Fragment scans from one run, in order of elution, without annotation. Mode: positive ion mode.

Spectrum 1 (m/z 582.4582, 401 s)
582.4578 = 100 | 568.4105 = 1 | 564.4448 = 2 | 476.3902 = 4 | 448.0883 = 1 | 432.3701 = 4 | 407.1306 = 1 | 389.3434 = 1 | 389.1036 = 1 | 388.3424 = 3 | 345.3163 = 3 | 344.3170 = 13 | 344.0624 = 1 | 326.4024 = 1 | 323.0903 = 1 | 301.2897 = 2 | 301.1616 = 1 | 300.2867 = 4 | 295.1875 = 1 | 257.2697 = 2 | 256.2614 = 2 | 250.9842 = 2 | 238.2537 = 2 | 212.2366 = 2 | 207.1042 = 1 | 121.1048 = 2 | 91.0519 = 2 | 80.0540 = 2

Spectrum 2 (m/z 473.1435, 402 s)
473.1444 = 100 | 471.3575 = 5 | 470.0810 = 3 | 448.0972 = 4 | 446.0836 = 4 | 439.9880 = 3 | 430.1111 = 6 | 429.1169 = 29 | 426.0780 = 8 | 421.0601 = 3 | 403.1012 = 25 | 391.0643 = 3 | 385.0991 = 9 | 369.1032 = 3 | 350.1084 = 3 | 309.0323 = 4 | 308.1137 = 4 | 286.0265 = 3 | 281.0180 = 3 | 273.0919 = 3 | 263.0916 = 7 | 252.0382 = 4 | 219.0640 = 4 | 194.0560 = 5 | 193.1303 = 3 | 193.0454 = 10 | 171.1383 = 8 | 149.0244 = 20

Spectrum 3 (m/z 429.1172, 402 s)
429.1178 = 100 | 410.1910 = 1 | 403.1013 = 1 | 399.2338 = 1 | 390.1158 = 1 | 387.0976 = 3 | 386.0931 = 11 | 385.0927 = 37 | 361.0902 = 2 | 359.0758 = 7 | 343.0828 = 1 | 342.0728 = 1 | 341.0667 = 7 | 335.0475 = 1 | 297.0821 = 1 | 297.0415 = 1 | 293.0661 = 1 | 281.0990 = 2 | 237.0789 = 3 | 219.0770 = 2 | 194.0518 = 5 | 193.0479 = 24 | 177.0065 = 2 | 175.0400 = 2 | 173.1434 = 1 | 171.1381 = 2 | 149.0238 = 14 | 125.0058 = 1

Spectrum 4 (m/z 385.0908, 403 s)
385.0902 = 100 | 383.2561 = 2 | 367.1533 = 2 | 361.0805 = 2 | 360.0812 = 2 | 359.0752 = 13 | 349.7528 = 2 | 349.2479 = 2 | 347.8753 = 2 | 342.0709 = 4 | 341.0675 = 17 | 313.1457 = 2 | 312.2520 = 3 | 297.1597 = 2 | 297.0463 = 2 | 269.0320 = 2 | 254.9899 = 1 | 249.0432 = 2 | 237.0753 = 8 | 209.0440 = 2 | 194.0462 = 2 | 193.0490 = 38 | 159.0029 = 1 | 150.0275 = 2 | 149.0239 = 9 | 149.0042 = 2 | 141.0963 = 1 | 122.0699 = 2

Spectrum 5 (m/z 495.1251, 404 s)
495.1236 = 100 | 479.2051 = 2 | 466.9079 = 2 | 463.1474 = 2 | 455.1143 = 2 | 451.0935 = 3 | 435.0748 = 2 | 433.2339 = 2 | 431.1106 = 3 | 428.1454 = 3 | 426.0766 = 2 | 407.0415 = 2 | 405.1109 = 3 | 404.0648 = 2 | 402.9634 = 3 | 388.9862 = 3 | 377.1346 = 4 | 326.1658 = 2 | 257.2679 = 2 | 256.7720 = 8 | 256.0712 = 2 | 224.1164 = 3 | 217.1210 = 5 | 212.2310 = 2 | 200.0895 = 2 | 194.1533 = 3 | 172.1198 = 2 | 171.1375 = 6

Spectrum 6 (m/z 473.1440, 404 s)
473.1437 = 100 | 471.3244 = 2 | 470.3310 = 3 | 459.3031 = 3 | 430.1280 = 3 | 429.1154 = 29 | 426.0883 = 4 | 404.0655 = 2 | 403.1009 = 15 | 403.0407 = 2 | 385.0930 = 5 | 343.1350 = 2 | 341.0609 = 2 | 336.9967 = 2 | 309.0007 = 2 | 279.1265 = 3 | 271.1526 = 2 | 264.0965 = 2 | 257.0780 = 2 | 246.0040 = 2 | 193.0486 = 17 | 190.0121 = 2 | 172.1469 = 2 | 171.1343 = 7 | 151.1450 = 1 | 149.0197 = 22 | 146.0805 = 2 | 127.0075 = 2

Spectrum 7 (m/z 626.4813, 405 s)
626.4820 = 100 | 623.4037 = 2 | 608.4632 = 2 | 595.2697 = 2 | 575.1275 = 2 | 560.0974 = 2 | 552.9881 = 2 | 521.0548 = 3 | 520.4221 = 3 | 515.1724 = 2 | 479.1103 = 2 | 476.3942 = 5 | 452.1025 = 2 | 451.0917 = 2 | 432.3665 = 12 | 428.6675 = 2 | 422.0858 = 2 | 397.2370 = 2 | 388.3423 = 14 | 359.1233 = 2 | 345.3257 = 2 | 344.3096 = 2 | 267.1836 = 2 | 256.2599 = 2 | 240.2681 = 3 | 238.2539 = 6 | 201.9581 = 2 | 114.0900 = 2

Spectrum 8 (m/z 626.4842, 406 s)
626.4861 = 100 | 623.3534 = 2 | 608.4603 = 2 | 603.0525 = 3 | 583.0277 = 2 | 506.0859 = 2 | 477.4010 = 3 | 476.3929 = 11 | 449.0901 = 2 | 433.3686 = 5 | 432.3730 = 10 | 412.2377 = 2 | 404.0912 = 2 | 389.3484 = 8 | 388.3414 = 14 | 366.2347 = 2 | 344.3182 = 2 | 308.2301 = 2 | 301.2916 = 3 | 300.2803 = 2 | 296.8759 = 1 | 256.2573 = 1 | 240.2656 = 1 | 238.2475 = 1 | 177.0838 = 3 | 169.1575 = 2 | 159.0290 = 2 | 147.0453 = 2

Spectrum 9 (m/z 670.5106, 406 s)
670.5105 = 100 | 609.4747 = 3 | 599.0518 = 2 | 558.6796 = 2 | 526.2789 = 3 | 521.4227 = 2 | 520.4169 = 7 | 518.8151 = 2 | 506.4037 = 2 | 476.3920 = 6 | 451.0966 = 11 | 442.0623 = 2 | 433.3793 = 4 | 433.3490 = 2 | 432.3614 = 6 | 415.1413 = 2 | 404.1487 = 3 | 388.3385 = 11 | 385.0830 = 3 | 334.1370 = 3 | 300.2891 = 4 | 257.2684 = 3 | 256.2631 = 8 | 243.2115 = 2 | 169.1574 = 2 | 155.1391 = 2 | 146.1156 = 2 | 146.0925 = 3

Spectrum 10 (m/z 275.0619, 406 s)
273.2570 = 6 | 267.0363 = 6 | 261.0514 = 72 | 253.0589 = 14 | 252.0461 = 32 | 226.0309 = 17 | 222.0116 = 7 | 219.0188 = 8 | 217.0250 = 100 | 216.1357 = 4 | 201.0093 = 11 | 199.0187 = 52 | 191.9987 = 7 | 190.0086 = 24 | 181.1184 = 10 | 177.0001 = 78 | 176.9572 = 7 | 172.0116 = 19 | 170.0456 = 8 | 168.2003 = 9 | 167.9929 = 7 | 167.0445 = 9 | 162.9958 = 11 | 160.0329 = 4 | 149.0199 = 16 | 115.0550 = 7 | 103.0169 = 7 | 95.0501 = 5

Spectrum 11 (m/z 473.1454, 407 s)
473.1439 = 100 | 471.3348 = 3 | 470.3211 = 5 | 457.0768 = 2 | 454.3118 = 3 | 453.3068 = 3 | 430.1227 = 6 | 429.1182 = 25 | 404.1060 = 2 | 403.1037 = 18 | 386.0955 = 2 | 385.0881 = 4 | 297.0382 = 2 | 295.0583 = 2 | 292.8820 = 2 | 283.1484 = 2 | 281.1104 = 2 | 264.0968 = 2 | 263.0912 = 2 | 219.0635 = 3 | 194.0475 = 4 | 193.0478 = 12 | 172.1356 = 3 | 171.1353 = 15 | 150.0224 = 2 | 149.0228 = 23 | 148.9957 = 2 | 120.0390 = 2

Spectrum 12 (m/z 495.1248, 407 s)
495.1274 = 100 | 492.1181 = 3 | 478.1654 = 2 | 475.1452 = 2 | 471.7238 = 2 | 456.1090 = 2 | 455.0995 = 2 | 452.1573 = 2 | 452.1087 = 2 | 451.0905 = 7 | 450.1988 = 2 | 449.0978 = 3 | 448.0876 = 8 | 435.0818 = 2 | 422.7196 = 2 | 417.0975 = 2 | 390.1874 = 2 | 389.0558 = 2 | 336.2257 = 2 | 326.1863 = 2 | 295.2633 = 2 | 272.2581 = 2 | 261.0539 = 2 | 213.2428 = 4 | 212.0228 = 2 | 171.1418 = 4 | 147.0834 = 2 | 129.0888 = 2

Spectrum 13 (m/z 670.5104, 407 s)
670.5104 = 100 | 668.4326 = 1 | 609.4741 = 2 | 521.4182 = 3 | 520.4245 = 5 | 505.0889 = 1 | 477.3976 = 3 | 477.0270 = 1 | 476.3934 = 8 | 458.0814 = 1 | 444.0626 = 1 | 434.0619 = 1 | 433.3679 = 3 | 432.4021 = 2 | 432.3661 = 6 | 396.1454 = 2 | 389.3488 = 3 | 388.3452 = 11 | 359.0841 = 1 | 356.2226 = 1 | 355.9819 = 2 | 283.2789 = 2 | 256.2682 = 2 | 238.2540 = 1 | 220.1676 = 1 | 187.0064 = 1 | 163.0262 = 1 | 144.0654 = 2

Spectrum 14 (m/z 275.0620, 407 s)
273.0572 = 4 | 261.0503 = 24 | 257.0255 = 4 | 254.8068 = 5 | 252.0487 = 18 | 250.7402 = 5 | 249.0047 = 4 | 239.0214 = 5 | 226.0299 = 6 | 218.0317 = 4 | 217.0264 = 100 | 208.0198 = 23 | 205.0005 = 4 | 200.0100 = 6 | 199.0131 = 13 | 190.0081 = 5 | 185.0172 = 7 | 179.0573 = 4 | 177.0003 = 32 | 172.0067 = 9 | 169.9880 = 5 | 168.1356 = 4 | 167.9955 = 16 | 160.9870 = 6 | 158.9987 = 4 | 149.0281 = 5 | 143.0143 = 4 | 137.0154 = 4

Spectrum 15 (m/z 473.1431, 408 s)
473.1444 = 100 | 471.1108 = 1 | 470.3305 = 1 | 470.1040 = 2 | 431.1215 = 1 | 430.1178 = 7 | 429.1181 = 28 | 405.1057 = 1 | 404.1089 = 2 | 403.1006 = 14 | 387.1078 = 1 | 386.0942 = 1 | 385.0891 = 5 | 341.0613 = 1 | 261.0529 = 1 | 260.0837 = 1 | 219.0640 = 2 | 194.0508 = 2 | 193.0497 = 13 | 180.0463 = 1 | 175.0397 = 1 | 171.1347 = 3 | 150.0363 = 1 | 150.0122 = 1 | 149.0220 = 24 | 139.0712 = 1 | 133.0882 = 1 | 121.0241 = 1

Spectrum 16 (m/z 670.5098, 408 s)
670.5098 = 100 | 667.4250 = 7 | 564.4449 = 3 | 520.4443 = 4 | 488.4474 = 4 | 477.3982 = 8 | 476.3931 = 3 | 457.3232 = 3 | 457.1256 = 3 | 456.0911 = 3 | 451.0955 = 6 | 436.0680 = 3 | 433.3676 = 5 | 432.3723 = 19 | 432.3332 = 3 | 430.1369 = 3 | 418.1351 = 4 | 390.1968 = 3 | 388.3599 = 3 | 345.0908 = 3 | 301.0996 = 3 | 300.2971 = 5 | 245.8786 = 2 | 238.2536 = 5 | 184.9839 = 3 | 149.0240 = 5 | 114.0917 = 3 | 85.0982 = 4

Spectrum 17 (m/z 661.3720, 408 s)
521.0385 = 3 | 519.0654 = 3 | 451.1058 = 7 | 449.1080 = 3 | 448.4850 = 4 | 448.0920 = 28 | 435.0678 = 4 | 340.9727 = 3 | 324.1201 = 3 | 316.1773 = 11 | 315.2455 = 3 | 315.1756 = 100 | 285.1656 = 3 | 284.1500 = 21 | 283.1494 = 99 | 253.1463 = 5 | 251.1311 = 3 | 236.1007 = 3 | 210.9827 = 3 | 208.0962 = 9 | 207.0977 = 91 | 199.1253 = 3 | 193.0457 = 3 | 190.0097 = 5 | 178.0877 = 7 | 177.0879 = 66 | 177.0014 = 3 | 163.0726 = 5

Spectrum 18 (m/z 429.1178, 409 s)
429.1178 = 100 | 404.0939 = 1 | 403.1024 = 2 | 387.0995 = 2 | 386.0938 = 7 | 385.0907 = 35 | 360.0792 = 2 | 359.0750 = 8 | 343.0740 = 1 | 342.0691 = 1 | 341.0651 = 6 | 313.0682 = 1 | 297.0406 = 2 | 281.1028 = 1 | 237.0727 = 4 | 219.0639 = 1 | 194.0511 = 2 | 193.0488 = 23 | 150.0241 = 1 | 149.0217 = 9

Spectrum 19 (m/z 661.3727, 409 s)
625.2083 = 8 | 563.1423 = 5 | 539.5808 = 6 | 486.0366 = 5 | 451.0709 = 6 | 449.0957 = 30 | 448.0861 = 88 | 432.6544 = 8 | 316.2218 = 8 | 316.1798 = 11 | 315.1798 = 49 | 301.1611 = 9 | 284.1581 = 11 | 283.8924 = 7 | 283.1508 = 90 | 253.1453 = 9 | 235.1272 = 6 | 223.9347 = 7 | 214.8997 = 5 | 213.1082 = 6 | 208.1046 = 9 | 207.0952 = 100 | 199.0158 = 5 | 196.9597 = 6 | 190.0264 = 8 | 178.0926 = 13 | 177.0888 = 70 | 149.0211 = 8

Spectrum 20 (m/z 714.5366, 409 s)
714.5347 = 100 | 688.4360 = 3 | 666.9681 = 2 | 666.0480 = 2 | 625.7171 = 2 | 564.4473 = 5 | 553.1994 = 3 | 520.4288 = 6 | 495.1241 = 2 | 495.0299 = 2 | 477.3971 = 7 | 476.4001 = 19 | 448.0979 = 7 | 433.3610 = 4 | 433.0500 = 2 | 432.3758 = 2 | 429.1223 = 2 | 388.3375 = 6 | 386.6786 = 3 | 317.0339 = 2 | 279.8392 = 3 | 277.1680 = 2 | 264.1832 = 3 | 253.1414 = 2 | 234.1696 = 2 | 175.0457 = 4 | 133.0825 = 2 | 99.0795 = 2

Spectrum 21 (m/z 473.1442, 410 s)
473.1441 = 100 | 471.3010 = 2 | 470.0968 = 3 | 467.8286 = 5 | 448.1018 = 3 | 439.7675 = 2 | 431.1501 = 2 | 431.1245 = 2 | 430.1183 = 6 | 429.1147 = 28 | 412.0186 = 2 | 404.1062 = 4 | 403.0986 = 15 | 388.1757 = 3 | 387.1028 = 3 | 385.0935 = 9 | 359.0812 = 3 | 263.0869 = 2 | 216.0726 = 2 | 212.0250 = 2 | 195.1183 = 2 | 193.0457 = 9 | 193.0175 = 2 | 177.0044 = 4 | 176.0421 = 3 | 150.0268 = 6 | 149.0210 = 13 | 121.0303 = 2

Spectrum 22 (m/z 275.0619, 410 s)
273.0675 = 3 | 267.0210 = 5 | 264.0605 = 7 | 262.7560 = 4 | 261.0518 = 44 | 252.0446 = 16 | 230.0104 = 4 | 227.9955 = 3 | 227.0272 = 7 | 226.0280 = 10 | 219.0514 = 4 | 219.0207 = 3 | 217.0245 = 100 | 216.9905 = 4 | 211.0091 = 4 | 208.0196 = 15 | 204.9818 = 4 | 199.0140 = 7 | 190.0050 = 3 | 178.9855 = 4 | 177.9592 = 3 | 177.0006 = 9 | 172.0069 = 5 | 169.9955 = 4 | 167.9801 = 4 | 163.0048 = 7 | 134.0014 = 4 | 133.9340 = 3

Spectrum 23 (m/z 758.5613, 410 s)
758.5641 = 100 | 756.2999 = 5 | 715.6115 = 3 | 697.0852 = 3 | 608.4710 = 3 | 597.0712 = 3 | 564.4387 = 7 | 521.4162 = 3 | 520.4154 = 5 | 477.3979 = 6 | 476.3942 = 13 | 432.3714 = 11 | 429.1198 = 6 | 420.2023 = 3 | 388.3495 = 4 | 371.0198 = 5 | 335.2393 = 11 | 334.2746 = 5 | 334.2336 = 62 | 333.2255 = 8 | 332.2180 = 28 | 329.1223 = 10 | 327.2060 = 4 | 293.2131 = 3 | 284.3032 = 3 | 246.1736 = 4 | 240.2585 = 3 | 221.0182 = 3

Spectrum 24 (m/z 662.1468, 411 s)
521.0541 = 2 | 450.0874 = 4 | 449.0938 = 14 | 448.0922 = 100 | 436.0811 = 3 | 435.0792 = 4 | 426.0768 = 6 | 405.0663 = 2 | 315.1777 = 3 | 283.1539 = 4 | 219.0612 = 3 | 207.0971 = 3 | 199.0123 = 3

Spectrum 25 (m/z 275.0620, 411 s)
273.0567 = 10 | 264.0552 = 12 | 261.0514 = 47 | 256.2732 = 6 | 254.7717 = 5 | 253.0487 = 4 | 252.0460 = 27 | 249.0135 = 4 | 230.0284 = 4 | 226.0316 = 8 | 218.1606 = 4 | 218.0269 = 8 | 217.0237 = 100 | 208.0220 = 21 | 199.0132 = 18 | 178.9977 = 9 | 177.0007 = 63 | 174.0046 = 6 | 172.0088 = 11 | 168.0004 = 6 | 167.9721 = 4 | 167.0468 = 4 | 154.0007 = 4 | 143.0190 = 4 | 123.0777 = 4 | 121.0046 = 7 | 109.0679 = 4 | 93.0075 = 4

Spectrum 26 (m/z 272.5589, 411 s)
269.0806 = 7 | 261.0536 = 61 | 252.0466 = 20 | 250.0451 = 6 | 226.0495 = 6 | 226.0290 = 9 | 226.0064 = 6 | 224.0239 = 9 | 221.0244 = 7 | 218.0275 = 8 | 217.0224 = 100 | 210.0133 = 6 | 208.0185 = 36 | 204.9749 = 6 | 199.0139 = 21 | 197.0927 = 6 | 190.0096 = 21 | 177.0560 = 6 | 177.0027 = 77 | 172.0099 = 25 | 167.9951 = 6 | 161.9919 = 6 | 152.0213 = 7 | 149.0158 = 10 | 143.0166 = 13 | 134.0123 = 13 | 125.0053 = 7 | 84.9552 = 7

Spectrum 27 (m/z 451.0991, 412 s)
451.0998 = 100 | 449.0930 = 3 | 448.0896 = 5 | 445.8264 = 1 | 435.0769 = 2 | 432.1166 = 1 | 431.1232 = 4 | 429.0729 = 1 | 426.0821 = 1 | 407.0659 = 1 | 387.0981 = 1 | 385.6597 = 1 | 384.0136 = 1 | 323.1039 = 1 | 230.8200 = 1 | 224.0352 = 1 | 217.0271 = 1 | 212.0268 = 1 | 206.0538 = 1 | 200.0203 = 1 | 199.0145 = 1 | 193.0471 = 1 | 193.0235 = 1 | 190.0105 = 1 | 162.0339 = 1 | 149.0228 = 1 | 143.0153 = 1 | 133.0881 = 1

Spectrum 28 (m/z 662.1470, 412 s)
527.0767 = 3 | 523.0408 = 3 | 521.0567 = 3 | 517.2773 = 3 | 451.1043 = 7 | 450.0889 = 8 | 449.1340 = 3 | 449.0921 = 25 | 448.0898 = 100 | 447.6785 = 3 | 441.0327 = 3 | 435.0844 = 3 | 426.0836 = 4 | 415.0428 = 3 | 399.7904 = 3 | 326.0388 = 2 | 315.1838 = 8 | 283.1474 = 3 | 262.0467 = 2 | 233.0783 = 3 | 224.0515 = 2 | 222.0419 = 3 | 219.0662 = 6 | 207.0994 = 5 | 199.0156 = 2 | 163.0702 = 2 | 149.0218 = 9 | 126.0188 = 2

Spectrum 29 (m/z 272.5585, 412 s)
263.8275 = 10 | 261.0511 = 35 | 257.0285 = 16 | 252.0495 = 23 | 247.9954 = 9 | 230.0326 = 12 | 226.0317 = 19 | 219.1738 = 12 | 217.0237 = 100 | 216.1590 = 8 | 208.7835 = 9 | 208.0198 = 71 | 199.0127 = 35 | 195.0490 = 8 | 186.0043 = 8 | 185.0173 = 17 | 177.0014 = 31 | 172.0139 = 9 | 169.0408 = 16 | 168.1959 = 9 | 167.9897 = 12 | 164.0103 = 10 | 150.0275 = 12 | 149.0278 = 12 | 145.9989 = 9 | 143.0156 = 28 | 130.0124 = 18 | 115.9990 = 13

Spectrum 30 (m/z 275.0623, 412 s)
265.0510 = 8 | 264.0553 = 9 | 263.7700 = 5 | 263.7489 = 6 | 261.0526 = 42 | 258.1032 = 5 | 252.0477 = 18 | 234.0366 = 5 | 226.0312 = 5 | 219.0605 = 5 | 219.0196 = 7 | 218.0290 = 9 | 217.0241 = 100 | 208.0166 = 22 | 204.9895 = 10 | 199.0105 = 9 | 194.0200 = 6 | 192.0079 = 5 | 190.0093 = 6 | 186.0042 = 7 | 185.0229 = 8 | 179.0058 = 7 | 177.0002 = 54 | 168.0005 = 15 | 143.0164 = 9 | 134.0115 = 9 | 125.0083 = 11 | 105.0284 = 8

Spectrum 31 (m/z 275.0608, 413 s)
275.0621 = 6 | 273.0578 = 48 | 265.0521 = 9 | 264.0576 = 19 | 261.0508 = 100 | 257.1166 = 5 | 252.0456 = 48 | 251.0492 = 5 | 235.7539 = 7 | 226.0331 = 5 | 219.0625 = 5 | 219.0458 = 5 | 218.0380 = 9 | 217.0254 = 98 | 216.8345 = 5 | 215.2233 = 6 | 208.0213 = 16 | 199.0149 = 44 | 191.9727 = 7 | 190.0145 = 12 | 177.1653 = 6 | 177.0056 = 34 | 167.9924 = 11 | 155.1434 = 5 | 149.0233 = 18 | 146.0007 = 5 | 143.0156 = 7 | 109.1025 = 6

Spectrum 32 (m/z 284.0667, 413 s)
267.1813 = 30 | 260.2192 = 42 | 254.0142 = 34 | 252.0237 = 22 | 249.2157 = 20 | 239.0407 = 33 | 238.0142 = 57 | 237.0038 = 36 | 233.0043 = 30 | 232.0735 = 23 | 229.0141 = 100 | 220.0059 = 64 | 215.9920 = 26 | 208.0166 = 40 | 192.0666 = 25 | 184.9938 = 25 | 180.0395 = 42 | 177.1357 = 22 | 175.9793 = 40 | 153.9385 = 22 | 150.0521 = 27 | 149.1325 = 24 | 148.9981 = 28 | 141.0075 = 26 | 132.9530 = 26 | 125.0007 = 32 | 121.0934 = 38 | 89.0560 = 32

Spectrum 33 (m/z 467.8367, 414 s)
467.8356 = 100 | 466.2804 = 19 | 465.8140 = 42 | 465.3154 = 47 | 464.8165 = 72 | 462.3784 = 24 | 456.2089 = 23 | 442.1582 = 22 | 432.0566 = 22 | 401.8542 = 20 | 396.7402 = 22 | 366.2960 = 23 | 361.1624 = 19 | 341.0652 = 22 | 333.2026 = 19 | 325.7414 = 27 | 271.1055 = 20 | 269.7164 = 22 | 230.0780 = 21 | 218.1966 = 24 | 217.1882 = 20 | 176.9986 = 26 | 169.1571 = 37 | 168.9521 = 19 | 153.0853 = 21 | 133.0863 = 62 | 102.0341 = 29 | 89.0565 = 50

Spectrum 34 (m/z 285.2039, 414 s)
285.2052 = 100 | 274.0582 = 7 | 267.2715 = 7 | 267.1909 = 5 | 267.1417 = 7 | 260.0380 = 11 | 257.1149 = 10 | 252.0323 = 7 | 243.1098 = 6 | 231.2113 = 6 | 225.7770 = 5 | 224.7857 = 4 | 208.0208 = 8 | 199.0186 = 12 | 190.0093 = 7 | 184.9858 = 10 | 181.0462 = 7 | 175.9829 = 9 | 175.0381 = 7 | 170.9444 = 8 | 162.9886 = 8 | 158.0024 = 6 | 149.0225 = 9 | 145.1025 = 7 | 131.0843 = 6 | 121.9905 = 5 | 105.0657 = 5 | 91.0527 = 7

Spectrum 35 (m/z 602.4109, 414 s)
602.4164 = 70 | 600.3945 = 8 | 600.3248 = 8 | 599.8408 = 9 | 599.4390 = 13 | 591.9207 = 10 | 586.3970 = 13 | 585.3820 = 42 | 578.8725 = 12 | 566.2516 = 8 | 520.4493 = 12 | 497.3517 = 8 | 486.9965 = 8 | 455.2540 = 7 | 451.1791 = 7 | 443.0706 = 8 | 367.6948 = 8 | 367.2238 = 8 | 359.1205 = 9 | 341.1096 = 9 | 293.2073 = 9 | 287.0791 = 12 | 283.1232 = 9 | 183.0799 = 7 | 171.1380 = 100 | 169.1534 = 8 | 139.0719 = 10 | 89.0534 = 7

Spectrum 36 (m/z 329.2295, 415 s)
329.2316 = 100 | 327.1300 = 3 | 326.8640 = 4 | 322.1143 = 3 | 311.1901 = 3 | 305.1624 = 3 | 294.2394 = 4 | 294.2090 = 5 | 288.0098 = 3 | 287.0406 = 4 | 286.1546 = 3 | 269.1448 = 2 | 268.2367 = 4 | 264.9070 = 2 | 258.9354 = 3 | 253.1379 = 6 | 235.9204 = 2 | 231.1960 = 2 | 214.8555 = 5 | 199.1680 = 4 | 196.9969 = 4 | 176.0894 = 5 | 167.9851 = 2 | 163.1101 = 3 | 139.0735 = 3

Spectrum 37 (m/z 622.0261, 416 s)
622.0200 = 100 | 619.3721 = 17 | 618.8845 = 11 | 582.7410 = 14 | 561.0026 = 14 | 559.2891 = 9 | 540.0006 = 9 | 533.5042 = 12 | 492.9789 = 13 | 491.2305 = 9 | 488.1464 = 14 | 451.0965 = 11 | 416.9637 = 11 | 414.9612 = 11 | 409.1671 = 14 | 408.2565 = 11 | 359.1097 = 11 | 332.6615 = 11 | 294.1402 = 13 | 285.9582 = 11 | 250.1654 = 13 | 248.9222 = 9 | 247.0986 = 10 | 235.0439 = 10 | 215.1251 = 9 | 167.9140 = 13 | 138.0962 = 10 | 89.0594 = 9

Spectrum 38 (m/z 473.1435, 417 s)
473.1439 = 100 | 471.2943 = 3 | 470.7598 = 2 | 441.3164 = 2 | 429.1152 = 13 | 426.1524 = 2 | 423.8181 = 3 | 403.1069 = 3 | 399.7882 = 3 | 399.0488 = 3 | 397.1150 = 3 | 396.0648 = 3 | 386.0876 = 5 | 385.0894 = 32 | 366.2324 = 3 | 359.0767 = 5 | 342.0648 = 3 | 341.0677 = 6 | 327.1437 = 3 | 297.0423 = 9 | 281.1002 = 4 | 278.1426 = 2 | 237.0732 = 8 | 219.0662 = 4 | 193.0455 = 10 | 149.0215 = 21 | 133.0800 = 2 | 103.0815 = 2

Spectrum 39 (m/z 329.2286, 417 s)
329.2307 = 100 | 327.1875 = 3 | 327.1562 = 3 | 323.9308 = 2 | 318.1033 = 2 | 314.2556 = 2 | 303.1632 = 2 | 293.1838 = 3 | 291.1085 = 3 | 286.9216 = 2 | 256.9994 = 2 | 251.0574 = 3 | 250.0977 = 3 | 238.1119 = 4 | 235.2106 = 3 | 229.1008 = 3 | 217.0293 = 4 | 213.0047 = 3 | 194.1187 = 2 | 187.0722 = 2 | 183.0560 = 2 | 179.0147 = 3 | 175.9821 = 4 | 172.9926 = 4 | 114.9915 = 4 | 105.0645 = 5 | 100.0753 = 3 | 85.0657 = 3

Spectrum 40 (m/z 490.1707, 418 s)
475.1569 = 11 | 474.1418 = 27 | 473.1469 = 100 | 471.1053 = 6 | 465.0830 = 7 | 457.2606 = 6 | 451.2084 = 7 | 451.0924 = 12 | 434.2249 = 7 | 430.3109 = 6 | 430.1349 = 7 | 429.1148 = 7 | 413.2337 = 6 | 403.7433 = 9 | 397.1270 = 6 | 395.4655 = 7 | 386.0919 = 9 | 385.0932 = 31 | 377.1314 = 13 | 359.0724 = 7 | 344.3117 = 9 | 341.0659 = 22 | 285.0563 = 6 | 281.1012 = 9 | 228.1927 = 6 | 219.0755 = 6 | 193.0544 = 11 | 149.0264 = 6

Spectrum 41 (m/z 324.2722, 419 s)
315.0802 = 5 | 313.0745 = 5 | 308.1696 = 4 | 307.2464 = 100 | 306.8975 = 5 | 305.0581 = 4 | 303.1664 = 6 | 300.2480 = 6 | 285.1564 = 6 | 284.8360 = 4 | 268.0464 = 4 | 261.1138 = 9 | 260.1663 = 7 | 231.1574 = 4 | 215.1108 = 5 | 215.0735 = 4 | 204.9813 = 6 | 201.1888 = 9 | 195.1240 = 9 | 181.0898 = 6 | 177.1129 = 4 | 171.1039 = 4 | 146.0542 = 5 | 141.0661 = 5 | 137.1284 = 4 | 133.0862 = 5 | 89.0592 = 14 | 85.0958 = 6

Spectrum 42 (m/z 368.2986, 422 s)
368.3000 = 19 | 364.6564 = 5 | 352.2769 = 30 | 351.2733 = 100 | 343.0685 = 6 | 342.0423 = 6 | 339.2666 = 5 | 335.2499 = 6 | 331.1563 = 6 | 298.6848 = 8 | 292.2224 = 6 | 287.0489 = 5 | 286.0136 = 5 | 239.1430 = 18 | 214.9490 = 7 | 213.0878 = 5 | 201.1841 = 5 | 185.1493 = 5 | 177.1089 = 9 | 172.0878 = 7 | 157.1547 = 6 | 151.0980 = 8 | 133.0844 = 23 | 133.0497 = 7 | 103.0356 = 8 | 100.9933 = 7 | 91.0734 = 5 | 89.0578 = 44

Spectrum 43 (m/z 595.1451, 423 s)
593.3618 = 9 | 592.4468 = 8 | 592.3307 = 7 | 579.1382 = 10 | 578.1413 = 30 | 577.1365 = 53 | 533.1118 = 11 | 490.2773 = 6 | 473.0782 = 6 | 430.1237 = 14 | 429.1206 = 29 | 386.0749 = 11 | 385.0901 = 58 | 343.1328 = 8 | 341.0650 = 10 | 324.0966 = 6 | 317.1797 = 10 | 299.1674 = 11 | 281.1540 = 16 | 276.9913 = 8 | 273.8632 = 7 | 238.0844 = 12 | 237.0750 = 89 | 194.0529 = 18 | 193.0491 = 100 | 177.0842 = 6 | 149.0211 = 89 | 148.9907 = 7

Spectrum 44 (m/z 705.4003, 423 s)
675.3681 = 4 | 674.3762 = 12 | 673.3719 = 24 | 561.9064 = 2 | 522.0798 = 2 | 479.1616 = 2 | 419.2319 = 2 | 378.2125 = 4 | 377.2138 = 6 | 377.1912 = 3 | 360.2091 = 10 | 359.9550 = 2 | 359.2022 = 60 | 329.1988 = 2 | 284.1507 = 11 | 283.1500 = 66 | 254.1340 = 3 | 253.1430 = 5 | 208.1012 = 19 | 207.0971 = 100 | 191.1057 = 2 | 185.1718 = 2 | 178.0904 = 6 | 177.0873 = 86 | 177.0388 = 2 | 163.0705 = 3 | 133.0831 = 2 | 89.0566 = 2

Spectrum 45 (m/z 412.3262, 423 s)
412.3264 = 83 | 410.1914 = 6 | 397.2962 = 6 | 396.3078 = 61 | 395.2966 = 100 | 387.1465 = 8 | 377.2267 = 7 | 333.0922 = 7 | 332.2089 = 6 | 294.2118 = 7 | 290.9599 = 9 | 286.2447 = 6 | 283.1780 = 7 | 283.1549 = 9 | 280.2715 = 7 | 272.1007 = 6 | 266.0483 = 6 | 245.2058 = 6 | 226.0627 = 6 | 222.1317 = 8 | 190.0589 = 8 | 177.1098 = 8 | 169.1544 = 18 | 137.0900 = 7 | 134.0890 = 11 | 133.0869 = 24 | 114.1360 = 7 | 89.0581 = 56

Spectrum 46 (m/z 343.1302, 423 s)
343.1276 = 100 | 324.0658 = 9 | 321.0221 = 8 | 320.0858 = 12 | 311.1956 = 8 | 306.0511 = 13 | 300.1813 = 16 | 299.1649 = 13 | 296.2940 = 10 | 293.2215 = 15 | 288.0131 = 8 | 286.1565 = 10 | 284.2941 = 15 | 280.0935 = 10 | 263.2054 = 12 | 263.0641 = 12 | 257.9437 = 12 | 251.1176 = 9 | 217.0171 = 8 | 207.0417 = 10 | 203.0574 = 11 | 188.0773 = 15 | 185.1169 = 11 | 169.0508 = 9 | 166.0866 = 7 | 129.0675 = 7 | 119.0822 = 8 | 89.0572 = 8

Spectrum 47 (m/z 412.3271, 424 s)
412.3275 = 45 | 410.1878 = 7 | 401.1472 = 3 | 398.0427 = 3 | 396.3061 = 17 | 395.3010 = 100 | 391.1473 = 4 | 382.4402 = 3 | 373.1278 = 3 | 366.1892 = 3 | 353.2198 = 3 | 337.1101 = 3 | 295.1455 = 3 | 290.1317 = 3 | 283.1811 = 14 | 239.1483 = 5 | 232.1239 = 3 | 209.2006 = 3 | 201.1819 = 12 | 201.0861 = 3 | 178.1176 = 4 | 177.1113 = 3 | 165.0893 = 3 | 157.1588 = 3 | 133.0845 = 17 | 112.0739 = 3 | 107.0669 = 3 | 89.0579 = 16

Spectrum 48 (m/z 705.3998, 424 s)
675.3736 = 3 | 674.3812 = 11 | 673.3765 = 35 | 651.1447 = 3 | 604.1895 = 3 | 591.2601 = 2 | 377.2126 = 11 | 360.2050 = 13 | 359.2036 = 91 | 329.1901 = 9 | 315.1752 = 2 | 301.1566 = 3 | 284.1551 = 3 | 283.1509 = 77 | 283.1121 = 3 | 280.9672 = 4 | 253.1359 = 7 | 209.1061 = 2 | 208.0992 = 11 | 207.0988 = 100 | 178.0899 = 14 | 177.0866 = 73 | 89.0596 = 2 | 80.9497 = 2

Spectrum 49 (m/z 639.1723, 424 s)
637.4070 = 13 | 621.1652 = 40 | 618.7335 = 7 | 583.2931 = 9 | 578.1478 = 14 | 577.1290 = 37 | 546.6506 = 8 | 493.3343 = 8 | 455.2336 = 8 | 430.1130 = 14 | 429.1207 = 69 | 385.0951 = 21 | 359.1529 = 9 | 343.1288 = 51 | 341.0619 = 14 | 339.1551 = 10 | 337.1095 = 9 | 332.2163 = 12 | 322.1532 = 11 | 321.1478 = 12 | 291.0394 = 9 | 238.0785 = 11 | 237.0757 = 100 | 194.0486 = 25 | 193.0504 = 61 | 191.0521 = 8 | 149.0217 = 51 | 103.0311 = 8

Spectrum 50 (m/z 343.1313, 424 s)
343.1271 = 100 | 341.3134 = 7 | 341.2772 = 7 | 341.2263 = 14 | 330.2061 = 6 | 324.0930 = 6 | 323.1530 = 6 | 321.1115 = 10 | 318.1878 = 18 | 316.9572 = 7 | 307.2274 = 8 | 305.0325 = 6 | 303.1631 = 8 | 302.1027 = 12 | 300.1711 = 13 | 268.2414 = 8 | 259.0102 = 7 | 242.1440 = 5 | 232.0080 = 8 | 203.8692 = 8 | 199.1692 = 7 | 196.0922 = 9 | 194.1201 = 11 | 194.0806 = 8 | 193.0459 = 6 | 191.9707 = 8 | 151.0298 = 6 | 149.0615 = 18

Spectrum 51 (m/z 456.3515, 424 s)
456.3552 = 100 | 441.3406 = 10 | 440.3321 = 17 | 439.3258 = 97 | 439.2804 = 9 | 437.1927 = 9 | 435.1729 = 7 | 434.1919 = 10 | 424.2342 = 6 | 414.1632 = 8 | 409.1646 = 9 | 396.1721 = 7 | 391.1458 = 32 | 375.2310 = 5 | 343.1591 = 7 | 339.2240 = 8 | 337.1275 = 6 | 310.8990 = 6 | 269.0719 = 7 | 266.0523 = 7 | 221.1492 = 5 | 217.0659 = 5 | 185.1526 = 5 | 178.1113 = 5 | 177.1148 = 11 | 133.0840 = 18 | 113.1391 = 6 | 89.0579 = 19

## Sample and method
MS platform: maXis
Run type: blank
Method: maXis
Data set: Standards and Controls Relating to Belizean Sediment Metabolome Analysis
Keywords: Sediment metabolome
